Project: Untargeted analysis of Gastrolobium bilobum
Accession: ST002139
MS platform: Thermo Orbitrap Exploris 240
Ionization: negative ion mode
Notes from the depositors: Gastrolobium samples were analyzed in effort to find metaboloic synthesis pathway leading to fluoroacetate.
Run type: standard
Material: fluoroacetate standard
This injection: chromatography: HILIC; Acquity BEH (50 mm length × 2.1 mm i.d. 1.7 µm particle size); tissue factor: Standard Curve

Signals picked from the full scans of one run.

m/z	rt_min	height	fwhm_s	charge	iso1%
79.0176	0.11	3.4e4	6	-	-
134.0473	0.11	3.4e4	5	-	-
298.1565	0.11	3.1e4	2	-	-
108.9356	0.11	2.6e4	2	-	-
146.0347	0.12	3.9e4	8	-	-
174.8871	0.13	2.7e4	1	-	-
316.7392	0.13	2.8e4	1	-	-
187.8610	0.14	3.1e4	1	-	-
160.0378	0.14	2.9e4	4	-	-
157.9009	0.14	1.1e5	5	-	-
183.9266	0.14	2.7e5	1	-	-
197.8080	0.14	1.4e5	1	-	-
195.8109	0.14	1.2e5	1	-	-
199.8050	0.14	1.0e5	1	-	-
185.9237	0.14	8.5e4	1	-	-
216.8805	0.14	7.5e4	1	-	-
497.2262	0.14	4.6e4	1	-	-
209.9191	0.14	2.8e4	3	-	-
247.9602	0.14	9.5e4	1	-	-
173.8288	0.14	6.4e4	1	-	-
148.9702	0.14	5.1e4	1	-	-
191.8579	0.14	3.7e4	1	-	-
258.9157	0.14	3.1e4	3	-	-
108.9356	0.14	2.9e4	1	-	-
223.9003	0.14	6.4e4	1	-	-
104.9539	0.14	3.0e4	6	-	-
165.8945	0.14	2.7e4	2	-	-
248.9604	0.15	2.9e5	1	-	-
129.9364	0.15	2.5e5	1	-	-
177.9031	0.15	1.4e5	2	-	-
316.9480	0.15	1.0e5	1	-	-
362.8753	0.15	9.6e4	5	-	-
318.9799	0.15	9.0e4	8	-	-
102.9568	0.15	8.8e4	1	-	-
335.8909	0.15	8.5e4	1	-	-
174.9262	0.15	5.0e4	1	-	-
171.9318	0.15	3.3e4	1	-	-
177.9133	0.15	2.7e4	1	-	-
316.0177	0.15	2.2e5	1	-	-
213.8798	0.15	2.2e5	1	-	-
489.2775	0.15	1.7e5	1	1	38
58.6057	0.15	1.3e5	1	-	-
215.8768	0.15	9.6e4	1	-	-
219.9630	0.15	6.1e4	1	-	-
65.3767	0.15	4.8e4	1	-	-
203.9367	0.15	4.5e4	1	-	-
318.0134	0.15	3.6e4	1	-	-
113.9262	0.15	2.8e4	2	-	-
180.9730	0.15	2.4e5	1	-	-
202.9289	0.15	2.0e5	1	-	-
65.2653	0.15	1.7e5	1	-	-
681.2960	0.15	1.2e5	1	-	-
187.0977	0.15	9.5e4	1	-	-
461.1157	0.15	9.5e4	1	-	-
185.0068	0.15	7.2e4	1	-	-
572.4321	0.15	7.0e4	1	-	-
158.9391	0.15	6.4e4	1	-	-
200.9529	0.15	5.7e4	1	-	-
58.7172	0.15	4.6e4	1	-	-
262.9761	0.15	4.2e4	2	-	-
142.9819	0.15	2.7e4	1	-	-
553.2889	0.15	2.8e5	1	1	44
362.9698	0.15	2.6e5	9	-	-
601.3615	0.15	1.9e5	1	-	-
619.3712	0.15	1.2e5	1	-	-
367.9065	0.15	1.0e5	1	-	-
236.9529	0.15	9.0e4	1	-	-
157.0119	0.15	7.5e4	1	-	-
278.9300	0.15	7.4e4	1	-	-
491.3740	0.15	7.1e4	1	-	-
173.9575	0.15	7.0e4	1	-	-
154.9474	0.15	6.9e4	1	-	-
132.9235	0.15	4.9e4	2	-	-
559.4384	0.15	4.2e4	1	-	-
217.1194	0.15	4.0e4	2	-	-
130.9366	0.15	3.4e4	1	-	-
220.1469	0.16	2.8e5	1	-	-
602.3682	0.16	2.6e5	1	-	-
195.9059	0.16	2.5e5	1	-	-
171.9470	0.16	1.7e5	1	-	-
339.2329	0.16	1.7e5	1	-	-
599.3809	0.16	1.5e5	1	1	40
274.8908	0.16	1.3e5	1	-	-
196.9019	0.16	1.2e5	1	-	-
235.9535	0.16	1.1e5	1	-	-
208.9346	0.16	1.0e5	1	-	-
227.0543	0.16	8.0e4	4	-	-
255.8804	0.16	7.9e4	0	-	-
467.2516	0.16	6.1e4	1	-	-
509.2987	0.16	6.0e4	1	-	-
129.0194	0.16	4.2e4	1	-	-
507.3690	0.16	4.0e4	1	-	-
630.3871	0.16	1.7e5	0	-	-
306.1096	0.16	1.5e5	1	-	-
212.9793	0.16	9.7e4	3	-	-
363.2002	0.16	9.6e4	1	-	-
523.2789	0.16	8.5e4	1	-	-
635.3674	0.16	8.2e4	1	-	-
521.3552	0.16	8.2e4	1	-	-
525.2940	0.16	7.3e4	1	-	-
